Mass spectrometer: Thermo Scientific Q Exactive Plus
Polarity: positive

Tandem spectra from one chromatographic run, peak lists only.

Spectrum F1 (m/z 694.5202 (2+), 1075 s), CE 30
117.0911 : 100; 175.1329 : 51; 115.0753 : 44; 233.1743 : 44; 97.4226 : 36;
291.2162 : 30; 157.1226 : 21; 241.6878 : 14; 101.0961 : 13; 108.0863 : 13;
407.3051 : 13; 349.2574 : 13; 328.7513 : 12; 97.0650 : 12

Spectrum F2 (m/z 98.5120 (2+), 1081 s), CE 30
81.0701 : 100; 72.9374 : 31; 79.0548 : 24; 56.9429 : 20; 53.1809 : 18;
78.0360 : 17; 60.8331 : 17; 135.5399 : 16; 56.2544 : 16; 72.4791 : 16;
51.1136 : 15

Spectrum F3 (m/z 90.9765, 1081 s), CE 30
88.0045 : 100; 75.1416 : 42; 87.8710 : 30

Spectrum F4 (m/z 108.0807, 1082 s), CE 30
77.9923 : 100; 83.9616 : 99; 90.0633 : 98; 87.0116 : 97; 82.9740 : 96;
61.9453 : 93; 86.0911 : 92; 90.0576 : 92; 62.0643 : 89; 57.0425 : 84;
80.9469 : 84; 64.0293 : 81

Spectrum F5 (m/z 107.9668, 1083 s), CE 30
85.5555 : 100; 71.2008 : 84; 55.4979 : 75

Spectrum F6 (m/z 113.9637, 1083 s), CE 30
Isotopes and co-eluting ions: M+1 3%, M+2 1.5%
69.3223 : 100; 97.4259 : 72; 76.1541 : 45; 95.6832 : 39; 89.3579 : 38;
87.5230 : 38; 63.8441 : 35

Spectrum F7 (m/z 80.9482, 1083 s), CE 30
80.9482 : 100; 56.9655 : 12; 54.0346 : 6

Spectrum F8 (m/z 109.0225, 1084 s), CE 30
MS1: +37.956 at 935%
69.1845 : 100; 97.4246 : 53; 96.6416 : 37; 91.2130 : 36; 83.1549 : 31;
84.7065 : 31; 60.2622 : 29

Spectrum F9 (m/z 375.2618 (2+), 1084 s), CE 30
83.0493 : 100; 591.4213 : 26; 375.2616 : 24; 158.1176 : 18; 116.1069 : 16;
90.9766 : 13; 592.4240 : 8; 115.0754 : 7; 72.0813 : 7; 116.0705 : 7;
98.0964 : 6; 84.0526 : 5; 127.0753 : 4; 306.8950 : 4

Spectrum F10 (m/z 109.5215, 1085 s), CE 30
70.6041 : 100; 70.6005 : 94; 72.7948 : 92; 78.3197 : 87; 97.5583 : 85;
96.4728 : 73

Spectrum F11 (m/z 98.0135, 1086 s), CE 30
56.9429 : 100; 72.9376 : 92; 87.0041 : 40; 57.9354 : 31; 90.9475 : 15;
55.9349 : 7; 70.9208 : 7; 96.0093 : 7; 56.9655 : 7

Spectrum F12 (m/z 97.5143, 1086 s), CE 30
72.9376 : 100; 56.9428 : 57; 90.9477 : 40; 55.9350 : 39; 87.0042 : 21;
57.9355 : 8; 96.0091 : 3; 86.0066 : 3; 55.0549 : 2; 71.9410 : 2;
81.0702 : 2; 70.0656 : 2; 56.9654 : 2; 71.9299 : 1

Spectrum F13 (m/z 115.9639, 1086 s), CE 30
64.5495 : 100; 54.4951 : 100; 74.3584 : 95; 69.9453 : 91; 98.0695 : 87;
78.3749 : 80; 101.6418 : 80; 103.5561 : 78; 54.2198 : 75

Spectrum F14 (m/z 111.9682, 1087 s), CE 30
68.6225 : 100; 97.4275 : 58; 68.6264 : 55; 97.4222 : 50; 52.0477 : 33;
52.1432 : 30; 51.7285 : 29; 53.6458 : 29; 81.5516 : 28; 62.7616 : 27

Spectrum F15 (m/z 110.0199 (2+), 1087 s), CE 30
132.7050 : 100; 155.1863 : 94; 101.4863 : 94; 50.3014 : 94; 63.7880 : 92;
184.1830 : 89; 52.9924 : 87; 74.1190 : 87; 97.9725 : 80

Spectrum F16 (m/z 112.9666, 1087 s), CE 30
69.1126 : 100; 97.4233 : 32; 78.4906 : 29; 88.4468 : 29; 53.3075 : 26;
68.3321 : 26; 55.4216 : 25; 62.2655 : 24; 60.2550 : 24; 108.5044 : 23

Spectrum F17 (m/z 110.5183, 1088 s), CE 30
56.3811 : 100; 94.6898 : 98; 72.7828 : 96; 92.7175 : 95; 91.8620 : 89

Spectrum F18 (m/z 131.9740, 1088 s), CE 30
88.0042 : 100; 97.0095 : 74; 89.0022 : 37; 111.0203 : 34; 98.0074 : 30;
72.9378 : 24; 131.9744 : 19; 113.9636 : 16; 115.9638 : 15; 121.8588 : 8

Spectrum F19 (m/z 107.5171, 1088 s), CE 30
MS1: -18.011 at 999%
69.3698 : 100; 69.3731 : 89; 74.6853 : 56

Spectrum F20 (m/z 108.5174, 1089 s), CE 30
70.6039 : 100; 92.8438 : 76; 78.8019 : 72

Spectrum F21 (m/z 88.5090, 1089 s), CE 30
87.0042 : 100; 72.9376 : 38; 86.0065 : 18; 74.9980 : 13; 55.9350 : 9;
77.9990 : 7; 71.9408 : 7; 84.0031 : 6; 70.9423 : 5; 71.9299 : 2;
70.0655 : 2; 65.9930 : 2; 77.0015 : 1; 54.9381 : 1

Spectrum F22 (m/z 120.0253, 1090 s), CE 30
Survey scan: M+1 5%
71.6825 : 100; 64.5491 : 88; 58.3547 : 80; 77.9665 : 77; 90.5060 : 75

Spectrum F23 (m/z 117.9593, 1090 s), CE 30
69.5625 : 100; 97.4244 : 82; 95.5349 : 52; 52.3636 : 43

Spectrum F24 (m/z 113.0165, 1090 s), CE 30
70.0152 : 100; 94.0636 : 52; 70.0118 : 51; 58.0649 : 47

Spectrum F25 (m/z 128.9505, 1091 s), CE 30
109.7353 : 100; 76.3641 : 96; 93.4623 : 95; 120.6113 : 93; 88.9499 : 91

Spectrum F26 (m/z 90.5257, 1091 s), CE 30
88.0042 : 100; 87.0041 : 26; 72.9376 : 26; 57.9354 : 22; 89.0019 : 13;
72.0812 : 8; 73.9380 : 6; 55.9350 : 6; 84.9459 : 5; 59.9308 : 4;
74.9381 : 4; 78.9993 : 4; 65.0391 : 3; 56.9654 : 3

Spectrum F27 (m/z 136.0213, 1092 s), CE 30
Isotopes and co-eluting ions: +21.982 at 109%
136.0219 : 100; 97.4268 : 45; 94.2827 : 39; 113.1712 : 35

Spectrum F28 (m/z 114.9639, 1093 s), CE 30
57.3327 : 100; 73.5235 : 98; 57.6730 : 95; 76.6582 : 88

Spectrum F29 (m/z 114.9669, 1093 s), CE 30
70.3345 : 100; 70.6524 : 65; 54.0341 : 62; 81.4007 : 59

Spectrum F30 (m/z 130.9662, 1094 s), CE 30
97.0096 : 100; 88.0045 : 97; 116.0075 : 43; 111.0966 : 42

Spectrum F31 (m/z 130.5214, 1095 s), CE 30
69.7250 : 100; 97.4229 : 79; 110.6701 : 57; 79.2511 : 51; 62.8111 : 50;
56.8668 : 47

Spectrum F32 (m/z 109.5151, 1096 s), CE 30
97.4261 : 100; 69.8159 : 69; 50.4929 : 50

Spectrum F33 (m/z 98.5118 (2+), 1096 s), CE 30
87.0041 : 100; 72.9376 : 77; 113.9638 : 63; 57.9354 : 50; 81.0701 : 50;
131.9740 : 39; 56.9428 : 38; 96.0095 : 27; 68.6757 : 24; 97.0096 : 20;
90.9476 : 19; 88.0046 : 18; 116.9720 : 17; 115.9641 : 13

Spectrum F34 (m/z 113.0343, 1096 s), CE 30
85.8071 : 100; 90.6826 : 99; 89.5916 : 89; 78.8543 : 85

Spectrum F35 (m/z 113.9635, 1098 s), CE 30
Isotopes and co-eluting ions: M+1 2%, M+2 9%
70.2886 : 100; 51.5640 : 79; 72.3251 : 75; 84.8235 : 70; 84.5156 : 63

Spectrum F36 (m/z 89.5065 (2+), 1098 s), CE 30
113.9636 : 100; 87.0041 : 90; 131.9741 : 62; 72.9376 : 26; 98.5120 : 22;
96.0092 : 16; 154.9901 : 14; 108.9582 : 12; 77.9990 : 7; 115.9640 : 6;
55.9350 : 5; 75.4964 : 5; 87.5058 : 4; 86.5055 : 4

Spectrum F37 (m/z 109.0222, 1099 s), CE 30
97.4265 : 100; 92.8197 : 94; 78.2667 : 92; 57.0762 : 80; 65.2425 : 80;
53.7477 : 72

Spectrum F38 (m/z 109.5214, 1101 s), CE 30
70.6543 : 100; 93.3714 : 80; 97.4267 : 79; 73.8233 : 76; 58.7265 : 76;
77.0483 : 72; 78.2109 : 70

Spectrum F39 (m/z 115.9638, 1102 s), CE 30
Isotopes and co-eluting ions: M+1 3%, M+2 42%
97.4259 : 100; 55.2729 : 94; 103.0624 : 77; 68.0771 : 76; 66.0518 : 75

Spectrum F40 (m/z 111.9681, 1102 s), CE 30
61.1851 : 100; 74.5445 : 96

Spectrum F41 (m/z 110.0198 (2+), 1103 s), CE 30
69.1106 : 100; 97.4249 : 80; 69.1137 : 56; 157.5034 : 49; 59.6264 : 46;
171.9565 : 44; 163.7724 : 42; 67.6492 : 39

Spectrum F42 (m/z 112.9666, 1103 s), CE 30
68.4191 : 100; 97.4255 : 90; 68.4230 : 59; 57.8116 : 31; 50.8547 : 30;
98.2584 : 29

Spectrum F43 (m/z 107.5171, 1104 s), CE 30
105.9313 : 100; 72.0399 : 92; 64.0167 : 85; 81.9311 : 84; 95.0028 : 83;
75.0564 : 81; 57.9859 : 80; 102.0579 : 77; 67.0920 : 76; 52.9726 : 76;
62.0636 : 76; 99.8980 : 74; 69.9451 : 73; 54.0046 : 73

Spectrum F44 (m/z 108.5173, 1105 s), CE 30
53.4022 : 100; 105.1348 : 88; 85.5776 : 87; 74.8754 : 86; 97.4267 : 84;
80.4965 : 84

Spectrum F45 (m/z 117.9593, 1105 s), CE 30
52.9114 : 100; 81.9563 : 98; 51.0263 : 94; 54.9920 : 87

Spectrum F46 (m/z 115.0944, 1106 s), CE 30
70.6024 : 100; 55.3707 : 74; 71.8341 : 66

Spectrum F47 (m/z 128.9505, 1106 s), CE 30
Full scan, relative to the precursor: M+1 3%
69.7746 : 100; 69.7779 : 88; 97.4225 : 84; 62.0636 : 65; 51.2552 : 64;
84.7027 : 61; 64.5418 : 55

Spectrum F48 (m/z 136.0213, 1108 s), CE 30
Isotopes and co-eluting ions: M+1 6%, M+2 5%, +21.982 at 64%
136.0215 : 100; 107.8528 : 24; 55.6213 : 22; 67.8634 : 21; 110.5848 : 21;
55.7866 : 19

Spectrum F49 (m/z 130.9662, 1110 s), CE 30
97.4256 : 100; 70.4533 : 69; 57.9036 : 65; 104.7031 : 58

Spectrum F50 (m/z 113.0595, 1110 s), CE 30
75.7759 : 100; 59.4680 : 100; 60.6256 : 98; 86.4704 : 88; 97.5618 : 80;
57.3986 : 77; 70.6009 : 77; 78.3777 : 76; 62.9715 : 76

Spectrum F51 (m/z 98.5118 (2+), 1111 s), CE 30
87.0042 : 100; 81.0702 : 97; 113.9635 : 75; 72.9376 : 68; 57.9355 : 48;
131.9743 : 42; 90.9478 : 32; 56.9429 : 28; 98.5120 : 26; 79.0546 : 22;
97.0095 : 22; 96.0093 : 22; 115.9639 : 21; 88.0042 : 21

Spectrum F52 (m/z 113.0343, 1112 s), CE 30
68.6762 : 100; 97.4253 : 64; 70.4047 : 27

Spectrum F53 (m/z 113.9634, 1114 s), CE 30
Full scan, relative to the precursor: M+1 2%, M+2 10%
73.2159 : 100; 75.9403 : 93

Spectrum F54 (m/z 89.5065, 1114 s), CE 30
87.0041 : 100; 72.9376 : 28; 77.9990 : 6; 55.9350 : 5; 88.0042 : 5;
74.9981 : 3; 71.9298 : 3; 84.0031 : 2; 72.0812 : 2; 57.9354 : 2;
68.9942 : 1; 72.0448 : 1; 71.9407 : 1; 61.0289 : 1

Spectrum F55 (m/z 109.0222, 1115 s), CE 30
105.7501 : 100; 82.1184 : 89

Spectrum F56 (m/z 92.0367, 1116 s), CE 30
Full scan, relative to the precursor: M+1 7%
89.0020 : 100; 59.9308 : 22; 52.0190 : 21; 89.0726 : 12

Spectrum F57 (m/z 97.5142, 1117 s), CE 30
55.9351 : 100; 87.0041 : 44; 72.9377 : 39; 90.9478 : 24; 70.0658 : 22;
96.0096 : 18; 56.9429 : 18; 55.0550 : 9; 69.0341 : 7

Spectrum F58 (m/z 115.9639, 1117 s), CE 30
97.4237 : 100; 59.1039 : 88; 56.8716 : 87; 54.0424 : 80

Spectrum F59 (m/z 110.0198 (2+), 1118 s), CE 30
77.2420 : 100; 208.1604 : 98; 81.4265 : 94; 105.3731 : 91

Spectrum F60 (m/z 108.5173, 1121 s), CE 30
69.3211 : 100; 97.4231 : 55; 103.0875 : 46; 82.7290 : 45; 55.5833 : 43;
81.0945 : 42; 102.9682 : 40; 95.4926 : 37
